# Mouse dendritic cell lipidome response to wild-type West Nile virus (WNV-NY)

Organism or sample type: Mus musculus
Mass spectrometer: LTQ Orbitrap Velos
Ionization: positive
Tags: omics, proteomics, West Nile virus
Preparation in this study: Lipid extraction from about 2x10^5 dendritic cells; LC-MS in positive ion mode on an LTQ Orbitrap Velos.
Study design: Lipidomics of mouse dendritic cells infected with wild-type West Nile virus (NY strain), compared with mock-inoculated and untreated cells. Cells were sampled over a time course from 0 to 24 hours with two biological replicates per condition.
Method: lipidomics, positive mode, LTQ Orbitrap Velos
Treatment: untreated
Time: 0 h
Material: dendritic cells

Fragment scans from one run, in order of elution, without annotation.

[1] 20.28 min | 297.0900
225.2036 8
233.2759 2
243.2449 2
261.2626 6
262.2663 3
279.2651 70
280.2743 19
281.0952 100

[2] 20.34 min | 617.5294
176.9524 5
291.1751 8
317.2191 5
320.2448 100
335.2515 9
491.3685 6
529.4882 8
559.6225 5
573.4562 16
585.2998 18
586.3412 5
599.5965 21
600.5060 12
606.1623 7

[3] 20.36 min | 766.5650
121.0659 20
131.0716 2
133.0871 50
135.0816 4
147.0819 16
149.0976 7
163.1129 6
165.0928 9
177.1141 7
247.2080 51
291.2346 30
319.1123 20
375.1756 100
431.2385 14

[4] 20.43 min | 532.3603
319.1072 5
375.1759 74
376.1794 90
431.2384 57
432.2426 100
487.3029 15
488.3050 53

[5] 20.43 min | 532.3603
431.2737 25
432.2925 18
487.3698 100
488.3469 82

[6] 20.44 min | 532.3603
431.3241 23
432.3219 20
487.4002 100
488.3755 83

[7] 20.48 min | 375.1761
263.0499 60
319.1129 100
375.1763 47

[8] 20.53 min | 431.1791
215.1037 3
241.2611 3
271.1893 7
279.1060 4
319.0686 4
335.1835 20
375.1767 100

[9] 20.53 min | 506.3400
127.9766 3
148.1413 3
270.8048 4
373.0188 3
375.1633 12
376.1778 42
377.1820 61
415.1871 5
432.2423 31
433.2451 100
451.5192 3
487.2937 4
489.3080 66

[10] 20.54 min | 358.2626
116.0541 100
229.9753 42
239.9707 5
320.2585 4

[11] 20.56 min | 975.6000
263.1165 4
264.0436 4
319.1557 16
320.1577 6
375.1959 48
376.2229 64
377.2828 20
431.2481 42
432.2352 43
433.2726 22
487.3512 72
488.3117 100
489.3424 70
958.4685 5

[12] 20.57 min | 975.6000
263.0921 10
319.1777 10
320.1354 7
375.1741 49
376.1888 47
377.2035 22
431.3565 36
432.2925 48
433.3721 26
487.3222 73
488.3540 100
489.3550 61
919.5381 4
975.6094 7

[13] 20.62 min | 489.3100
135.0213 5
177.0684 3
193.9699 3
284.7432 2
319.1097 4
320.1160 9
321.1193 14
375.1408 2
375.1803 10
376.1796 52
377.1821 100
431.2299 4
432.2448 5
433.2456 25

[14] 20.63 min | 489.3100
376.1941 8
377.1968 13
431.4213 3
432.3105 31
433.2534 100

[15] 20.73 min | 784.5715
245.2673 5
263.1678 6
280.2546 9
281.2272 6
298.2170 100
299.0847 5
431.2361 2
487.2824 20
578.5396 3
728.6617 18
765.9106 17
766.6118 71
767.6416 3

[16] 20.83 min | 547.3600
90.0641 11
121.0660 27
133.0872 100
134.0908 24
165.0925 29
166.0959 17
177.1135 18
209.1182 12
247.2089 17
248.2119 24
291.2352 37
292.2387 50
375.1632 16
404.2411 15

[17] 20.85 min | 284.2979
83.1164 16
88.0443 29
158.1542 66
178.1401 15
200.2445 15
222.8446 32
226.2202 13
227.1692 17
228.1118 48
242.2964 29
249.3034 39
252.2694 20
266.1828 100
267.2535 73

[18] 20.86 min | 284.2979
116.1280 11
186.2127 17
194.2001 13
200.2187 12
223.0200 23
224.1223 11
225.0874 12
228.1842 26
239.2423 14
248.2775 38
250.1770 10
252.2922 19
266.2690 100
267.3299 82

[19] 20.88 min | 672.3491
186.1726 30
294.3437 16
487.4752 18
577.1612 38
596.4618 16
599.5723 16
614.5676 17
616.3775 23
625.6433 25
626.5465 18
637.4193 87
644.6702 58
654.4347 100
655.4243 81

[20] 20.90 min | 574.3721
121.0654 6
133.0874 21
149.0973 5
158.0940 16
165.0924 9
247.2077 7
291.2350 9
292.2391 7
375.1776 94
431.2392 100
474.0027 5
487.2975 27
501.9720 5
521.0956 5

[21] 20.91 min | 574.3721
177.1141 12
291.1928 14
292.3330 15
335.2711 14
336.3378 10
403.2538 19
431.2159 9
448.3850 12
486.2860 12
487.3979 87
516.3186 11
529.4783 100
530.4789 8
556.4644 16

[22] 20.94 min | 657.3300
181.0277 11
283.1124 8
313.1227 16
314.1266 16
369.1865 28
370.1898 39
371.1921 15
543.1976 21
544.1998 83
545.2021 58
599.2588 13
600.2628 100
601.2653 87
657.3284 43

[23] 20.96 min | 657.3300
543.3461 3
544.3007 9
545.2839 4
599.4575 14
600.3808 100
601.2742 39

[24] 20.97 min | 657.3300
543.3208 3
544.3067 9
545.2979 4
599.5255 18
600.3528 100
601.2641 41

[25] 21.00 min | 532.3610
319.1127 4
375.1758 97
431.2386 100
487.3016 44
532.3603 7

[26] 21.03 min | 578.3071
341.2286 11
437.1805 11
448.4196 12
464.2546 11
506.2860 11
520.3793 37
533.1597 25
536.4377 14
542.3884 20
546.3215 20
559.6935 16
560.5806 100
561.4325 39
569.7372 13

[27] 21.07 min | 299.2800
246.1904 5
263.2358 2
264.2413 21
280.3043 9
281.2516 100
282.2286 18

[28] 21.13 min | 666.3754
215.1450 3
223.0543 4
271.2082 7
279.1171 10
335.1803 10
433.1579 6
453.1270 8
509.1899 42
565.2530 15
621.3160 100

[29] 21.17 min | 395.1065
164.9843 24
175.1172 2
231.1456 4
297.0930 7
323.1337 7
331.2843 3
339.0202 100
339.7451 4
349.3674 4
359.3882 3
377.3001 28
378.3878 3

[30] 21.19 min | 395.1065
165.0135 25
175.0396 3
231.1617 3
297.2115 7
331.2788 3
335.3502 2
339.0540 100
349.3406 3
363.3367 2
377.2869 32
378.3754 3

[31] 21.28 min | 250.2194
128.1632 7
137.1802 19
138.1120 24
176.1346 11
179.2320 10
186.0916 11
194.2208 25
204.1725 18
208.1567 15
215.2282 20
220.2709 9
231.1668 6
232.2488 100
233.1809 40

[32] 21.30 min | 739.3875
311.3748 21
469.4437 30
487.4161 62
488.3423 46
545.6227 32
623.2180 21
681.6547 23
683.2688 59
695.7054 46
713.7596 32
720.9633 79
722.3287 100
730.2892 26
731.1523 25

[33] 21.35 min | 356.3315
246.2853 14
264.2210 61
266.7942 12
268.0427 20
281.3257 15
282.2264 76
285.9109 10
296.2232 11
300.1616 13
311.3426 20
320.2499 100
338.3545 56
339.2518 46
340.2983 22

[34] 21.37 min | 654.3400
369.2687 3
543.2472 10
599.3120 100
636.6130 5
637.3960 64
638.0052 2

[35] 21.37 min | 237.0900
116.9693 94
134.9800 15
152.9907 4
195.0382 100
237.0863 9

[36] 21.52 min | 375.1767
263.0498 41
319.1127 100
375.1761 67

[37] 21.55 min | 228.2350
88.0922 25
109.9270 14
116.1364 19
148.1106 21
165.0957 15
166.1378 20
169.1107 19
173.1089 15
174.1136 16
182.2169 74
183.1273 50
200.2115 55
210.2101 100
211.2040 93

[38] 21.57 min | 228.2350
116.1280 22
137.1104 16
165.1175 21
166.1435 32
172.1553 14
174.2087 24
175.1438 38
178.2300 17
182.1345 44
193.1802 33
196.1959 15
210.1229 86
211.1819 100
222.0176 14

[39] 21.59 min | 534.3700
431.2957 7
432.2803 24
433.2545 18
487.5279 15
488.3467 100
489.3140 90

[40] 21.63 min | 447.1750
159.0590 4
177.0429 5
215.1925 10
223.0045 13
241.0623 6
258.9718 18
271.1936 16
279.1058 26
335.0815 84
335.8423 3
391.1106 100
429.3370 5
430.2330 3
431.2177 3

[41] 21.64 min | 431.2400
98.9853 11
208.9550 3
210.9520 2
215.1449 2
223.0543 2
243.0200 3
263.0495 2
271.2088 4
279.1174 3
319.1125 32
335.1802 2
375.1206 4
375.1761 100
413.0826 3

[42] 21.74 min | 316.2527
89.1091 3
121.0463 3
133.1422 13
134.1296 6
165.0496 9
166.1470 13
178.0762 5
209.1159 6
210.0871 19
255.3119 5
271.2795 3
280.3181 4
298.2776 12
299.2444 100

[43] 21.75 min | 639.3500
338.0305 2
393.0892 4
394.0937 8
395.0948 5
433.1614 3
526.1894 14
527.1915 25
582.2519 19
583.2542 100

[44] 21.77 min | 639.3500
294.3164 2
433.2570 3
527.1727 3
582.2742 24
583.2735 100
584.2720 3
621.3773 7
622.3260 15
623.2720 2

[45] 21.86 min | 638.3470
337.0274 4
393.0905 9
394.0945 7
525.1852 10
526.1889 27
581.2488 14
582.2523 100

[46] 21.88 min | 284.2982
114.1375 12
123.1280 16
124.1356 11
158.2049 21
177.1634 12
178.2081 18
187.1632 11
212.2676 12
214.1965 10
223.0824 18
239.2501 17
248.2665 70
266.2239 100
267.2178 45

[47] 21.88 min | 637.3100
393.0905 6
525.1857 20
581.2496 100
637.3126 35

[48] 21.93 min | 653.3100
369.2481 4
541.2623 4
579.2332 13
581.2637 17
597.2459 100
598.1751 5
635.2875 69
636.0065 5

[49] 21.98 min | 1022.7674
115.0768 19
117.0923 100
141.1761 6
141.9398 6
175.1350 18
233.1767 8
442.7518 6
516.7366 6
547.8449 6
631.7989 6
655.9583 6
667.6137 7
713.7403 6
732.6655 6

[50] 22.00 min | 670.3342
309.2820 18
337.0275 21
391.0714 11
393.0899 19
467.1085 7
469.1226 10
523.1696 63
525.1854 27
541.1819 17
579.2324 100
581.2492 23
597.2446 44
635.2960 12
647.1340 6

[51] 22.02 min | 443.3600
93.8995 9
116.0542 89
221.0411 10
272.1577 16
341.7750 10
387.1180 100

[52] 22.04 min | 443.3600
271.1898 21
272.1570 18
316.2184 3
317.2870 4
397.3580 33
398.3497 100
425.3479 5

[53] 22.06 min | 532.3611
319.1110 4
375.1760 95
431.2390 100
487.3018 43
532.3604 8

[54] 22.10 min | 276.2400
135.1368 3
149.1388 3
152.1752 3
161.1606 6
163.1842 4
175.1355 4
241.2125 24
258.2581 12
259.2188 100

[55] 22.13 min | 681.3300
195.0518 100
282.2157 6
294.1968 9
384.2057 6
588.5222 7
605.6647 10
618.4710 7
621.3691 6
622.3369 18
623.4631 16
631.7696 7
663.3088 20
664.5134 13
681.3322 24

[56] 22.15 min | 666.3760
215.1453 3
223.0543 4
271.2084 6
279.1172 9
335.1805 10
433.1586 5
453.1278 6
509.1905 39
565.2540 16
621.3167 100

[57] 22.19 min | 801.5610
203.1141 7
219.0975 100
219.9296 3
560.1089 5
672.1580 2
727.7932 2
728.5262 4
743.4038 3
783.6060 12
784.4978 30

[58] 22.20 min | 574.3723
126.1289 15
133.0877 9
142.1241 19
172.9175 4
343.7498 4
375.1754 100
377.0927 5
395.0301 4
417.9039 4
431.2392 81
433.1576 11
453.0926 4
487.3018 24
510.6634 4

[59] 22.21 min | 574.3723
315.1725 5
403.2648 6
431.3068 14
433.1907 12
486.8308 15
487.4703 100
511.4632 9
516.4263 9
529.3774 56
539.4574 8
542.3353 7
556.5497 44
557.4678 33
565.8089 6

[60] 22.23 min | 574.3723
403.3159 9
431.2246 13
433.2505 9
487.2976 100
511.3798 13
514.4467 8
516.4108 10
518.0851 8
529.4919 69
539.4736 13
555.8239 8
556.4943 28
557.4707 17
566.1250 8

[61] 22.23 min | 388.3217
119.0868 42
133.0878 19
155.8974 9
187.8057 8
259.1359 22
268.0120 11
268.2988 8
269.2512 24
315.1976 30
332.1389 35
370.3147 10
371.2339 15
371.2853 20
388.3201 100

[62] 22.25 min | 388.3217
259.2413 21
277.1550 38
313.9006 7
315.2873 25
325.2909 35
328.3026 9
331.2444 13
332.2591 14
333.3235 7
343.3722 40
357.3642 11
370.3585 42
371.3043 100
372.3041 8

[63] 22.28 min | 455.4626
109.1011 43
156.1371 31
180.1287 36
228.2308 36
259.2094 100
295.2493 32
315.0563 41
347.7797 47
348.8241 34
402.4326 34
409.3053 37
432.2194 35
439.0900 35
445.0056 34

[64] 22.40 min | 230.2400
88.0765 100
89.1101 42
100.0904 5
102.0848 58
116.0689 19
117.1429 20
130.0807 7
131.1646 14
136.1075 5
144.1491 10
145.0953 15
150.0882 4
159.1735 7
172.1044 11

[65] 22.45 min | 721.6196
267.1658 11
285.1765 31
303.1875 5
494.3930 100

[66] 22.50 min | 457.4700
115.0989 71
121.8335 76
137.9696 68
151.8618 73
189.8737 79
275.7024 84
304.1648 83
343.7559 81
375.8950 100
431.7082 77
438.8422 80

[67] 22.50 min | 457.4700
228.1760 50
229.2169 100
230.2351 59
439.5150 8
440.3322 3

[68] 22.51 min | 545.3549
206.1175 32
313.1215 15
314.1252 14
315.1248 16
316.1982 73
317.1342 100
317.2021 79
318.1382 96
318.2406 26
334.2080 29
335.1444 24
335.2098 14
336.1472 20
429.2217 13

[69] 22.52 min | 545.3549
206.1181 8
220.1393 5
249.1930 5
315.2144 6
316.1826 48
317.1707 96
318.1461 100
318.7642 7
320.3882 6
434.2141 9
489.2562 33
509.4069 13
527.4409 28
528.3165 5

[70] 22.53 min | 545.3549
314.2271 10
315.2414 9
316.2263 50
317.1579 97
318.1948 100
320.3721 9
415.3751 7
434.1430 8
485.5012 15
488.1552 9
489.2111 29
509.5724 7
527.5051 21
536.3636 6

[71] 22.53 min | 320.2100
223.0883 2
235.0854 2
241.0837 3
250.2456 2
259.7801 3
263.0597 37
264.0516 100
264.9503 3
285.2669 31
303.1867 83
304.0826 5

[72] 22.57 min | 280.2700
163.1165 2
165.1905 3
170.1413 3
179.1756 3
184.1469 3
244.2181 9
245.2193 43
262.2178 24
263.2489 100

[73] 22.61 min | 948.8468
671.7007 14
691.3090 36
699.3984 37
719.2631 12
720.2893 27
721.4231 100
810.3832 15
829.6389 14
853.9717 16
889.6078 12
904.5765 14
913.9873 20
930.7174 34
931.7716 70

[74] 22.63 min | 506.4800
243.2369 3
262.2495 3
278.2466 11
279.2567 18
393.2059 4
449.2654 3
451.1562 3
453.4055 2
461.2566 43
471.4263 3
475.1277 13
488.4584 14
489.3270 100
490.3145 3

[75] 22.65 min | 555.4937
261.2789 18
278.2219 77
327.2106 23
328.0737 100
329.0323 15
495.3341 20
496.5445 20
497.5038 27
499.3406 81
514.4589 24
523.2731 19
537.5527 47
538.4357 27
547.3871 11

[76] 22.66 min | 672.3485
395.2392 10
444.1974 21
445.2807 31
577.1319 22
613.8766 8
616.3613 24
619.2108 14
625.4740 12
637.2175 29
653.9337 15
654.6069 69
655.5049 100
656.4886 10
663.4800 16

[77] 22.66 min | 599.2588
175.0172 14
181.0278 22
227.0491 15
231.0807 5
239.0491 4
257.0601 9
283.1122 21
313.1230 100
331.1335 5
369.1862 23
431.0695 2
487.1330 22
543.1967 61
599.2588 9

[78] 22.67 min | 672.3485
395.2845 7
444.3600 10
445.2895 31
577.1495 19
614.5508 6
616.2739 15
619.4207 7
625.5374 7
626.4904 9
637.2393 15
653.8680 12
654.6030 49
655.5303 100
660.2029 6

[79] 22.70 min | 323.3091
195.2386 2
235.2267 2
245.1315 2
263.2858 2
265.1960 2
269.2001 36
278.2671 15
282.1440 100
283.0434 2
300.1043 6
305.2426 43
306.2626 13

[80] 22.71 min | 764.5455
261.2212 2
319.1126 8
375.1757 100
431.2385 51
487.3011 9
764.5436 2

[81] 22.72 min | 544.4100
267.1662 2
285.1767 5
313.1231 3
314.1271 5
316.1983 62
317.1350 8
334.2089 16
335.1458 2
488.1362 2
544.4099 100

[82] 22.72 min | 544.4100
313.1740 2
314.2202 5
316.1901 100
317.1348 18
487.1664 3
488.1688 9

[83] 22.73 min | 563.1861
215.1649 3
241.1302 7
271.2063 10
279.0823 5
297.1004 4
334.1830 5
335.1671 25
353.1947 11
451.1859 4
475.2057 2
507.1416 100
531.2377 3

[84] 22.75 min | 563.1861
210.9609 2
215.1111 4
241.1825 8
271.2297 12
279.1158 6
297.1455 4
334.1688 7
335.2124 30
353.1956 11
451.1844 4
475.1313 2
507.1676 100
508.0339 2
531.2500 2

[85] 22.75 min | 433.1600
98.9853 2
147.1185 3
154.1243 40
171.1511 76
245.0002 7
279.1173 2
321.0320 4
377.0958 6
398.3463 4
416.3572 11
433.1590 100

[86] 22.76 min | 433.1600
154.0626 14
171.1161 34
215.0881 3
225.0117 4
226.0532 3
244.9596 4
279.0981 8
320.9699 10
377.0988 27
381.3156 5
398.3330 32
399.3140 7
415.3286 7
416.3759 100

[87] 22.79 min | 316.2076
106.0874 97
314.1822 100

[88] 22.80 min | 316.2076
106.1067 18
156.1825 9
252.1158 11
256.0577 8
258.3148 16
275.0446 10
280.2856 13
288.2126 12
297.6986 9
298.3515 87
299.3214 100
300.0395 9
307.2184 38
313.2786 10

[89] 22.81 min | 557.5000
280.2096 9
329.1741 24
371.2956 74
372.2521 71
415.3535 14
416.4110 94
418.7928 7
483.4891 7
499.4545 8
501.2738 23
522.6029 8
525.3624 9
539.4751 61
540.4683 100

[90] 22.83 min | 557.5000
279.3236 6
329.2459 22
330.2922 6
351.2422 7
371.2888 45
372.2836 88
415.4696 11
416.3304 81
497.4668 7
501.3920 15
522.6691 11
539.4205 43
540.4595 100
548.9231 7

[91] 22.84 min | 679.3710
119.8526 18
123.9142 21
127.1581 21
159.1353 18
184.0758 29
194.1175 54
224.1282 18
225.1239 39
463.3713 20
466.7478 21
476.3804 35
477.3792 75
623.2405 46
632.5091 100
